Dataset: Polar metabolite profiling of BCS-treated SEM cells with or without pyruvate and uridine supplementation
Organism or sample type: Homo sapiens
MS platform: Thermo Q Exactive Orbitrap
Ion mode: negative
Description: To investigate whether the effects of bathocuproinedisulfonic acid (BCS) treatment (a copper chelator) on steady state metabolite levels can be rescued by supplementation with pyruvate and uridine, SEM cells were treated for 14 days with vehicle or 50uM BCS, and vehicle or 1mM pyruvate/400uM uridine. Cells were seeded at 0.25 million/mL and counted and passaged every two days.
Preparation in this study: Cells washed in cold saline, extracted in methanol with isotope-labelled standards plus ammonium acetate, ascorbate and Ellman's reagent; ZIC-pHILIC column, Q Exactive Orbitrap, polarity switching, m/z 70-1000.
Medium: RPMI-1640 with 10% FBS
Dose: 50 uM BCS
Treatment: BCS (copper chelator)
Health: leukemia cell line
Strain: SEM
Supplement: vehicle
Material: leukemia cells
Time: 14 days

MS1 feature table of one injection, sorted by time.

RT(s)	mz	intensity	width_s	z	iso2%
153	148.988	2.2e5	12	-	-
153	163.113	1.1e5	23	-	-
153	605.970	1.1e5	11	-	-
153	136.016	1.0e5	15	-	-
153	100.985	6.9e4	20	-	-
153	179.976	6.9e4	27	-	-
153	116.035	6.2e4	8	-	-
153	112.986	6.1e4	17	-	-
153	170.991	6.1e4	14	-	-
154	381.981	8.0e5	15	-	-
154	182.987	2.6e5	15	-	-
154	179.055	2.2e5	9	-	-
154	149.042	1.5e5	23	-	-
154	178.925	1.4e5	6	-	-
154	149.002	8.3e4	11	-	-
154	383.976	8.0e4	14	-	-
154	161.046	6.1e4	17	-	-
154	221.022	6.0e4	5	-	-
154	290.990	6.0e4	9	-	-
156	871.595	8.2e4	17	-	-
156	163.076	7.9e4	23	-	-
156	109.040	6.9e4	24	-	-
156	121.998	6.0e4	6	-	-
156	171.012	5.8e4	15	-	-
157	178.984	5.0e5	17	-	-
157	151.981	2.0e5	20	-	-
157	88.004	1.3e5	87	-	-
157	130.017	8.5e4	18	-	-
157	211.134	7.5e4	15	-	-
157	120.994	7.0e4	8	-	-
157	789.552	6.7e4	9	-	-
157	234.158	6.2e4	13	-	-
157	221.082	5.9e4	13	-	-
159	148.988	3.1e5	9	-	-
159	150.997	9.2e4	18	-	-
159	137.997	8.9e4	51	-	-
159	180.999	8.8e4	6	-	-
159	137.940	7.3e4	20	-	-
159	133.017	6.3e4	17	-	-
160	200.002	1.0e5	14	-	-
160	151.000	9.9e4	8	-	-
160	178.976	7.4e4	12	-	-
160	151.998	6.8e4	15	-	-
160	103.040	6.3e4	33	-	-
160	154.087	5.7e4	8	-	-
162	178.984	5.0e5	15	-	-
162	151.005	1.7e5	29	-	-
162	222.970	1.6e5	17	-	-
162	148.946	1.4e5	15	-	-
162	149.044	1.1e5	6	-	-
162	187.061	1.1e5	36	-	-
162	434.070	9.2e4	41	-	-
162	389.986	9.0e4	18	-	-
162	173.045	7.0e4	15	-	-
162	225.149	6.6e4	3	-	-
162	424.962	5.6e4	31	-	-
163	148.988	2.9e5	18	-	-
163	83.014	2.0e5	11	-	-
163	222.973	1.0e5	17	-	-
163	220.147	6.2e4	12	-	-
165	261.937	1.1e6	15	1	-
165	170.009	1.2e5	12	-	-
165	113.024	9.7e4	38	-	-
165	470.949	9.2e4	47	-	-
165	126.905	7.0e4	18	-	-
165	410.959	6.7e4	15	-	-
165	154.015	6.6e4	9	-	-
165	194.006	6.4e4	8	-	-
165	117.056	5.8e4	30	-	-
166	310.002	2.3e5	11	-	-
166	126.011	1.0e6	14	1	29
166	192.067	2.2e5	32	-	-
166	123.008	1.2e5	23	-	-
166	144.111	1.2e5	23	-	-
166	84.009	9.4e4	18	-	-
166	96.999	7.2e4	18	-	-
166	219.968	7.0e4	26	-	-
166	112.999	6.8e4	9	-	-
166	221.155	6.4e4	4	-	-
168	171.066	1.7e5	81	-	-
168	413.942	1.2e5	17	-	-
168	440.954	1.2e5	36	-	-
168	93.019	8.2e4	11	-	-
168	429.022	7.3e4	18	-	-
168	201.113	7.1e4	11	-	-
168	155.071	7.0e4	18	-	-
168	145.014	6.0e4	11	-	-
168	74.025	5.9e4	18	-	-
169	534.994	6.9e4	26	-	-
169	384.963	6.7e4	11	-	-
169	179.989	3.8e5	71	-	-
169	165.997	2.2e5	68	-	-
169	98.025	1.3e5	41	-	-
169	157.051	1.1e5	56	-	-
169	150.997	8.9e4	9	-	-
169	364.061	8.2e4	11	-	-
169	133.017	7.9e4	14	-	-
169	192.012	7.8e4	9	-	-
169	100.985	5.8e4	12	-	-
169	194.006	5.6e4	6	-	-
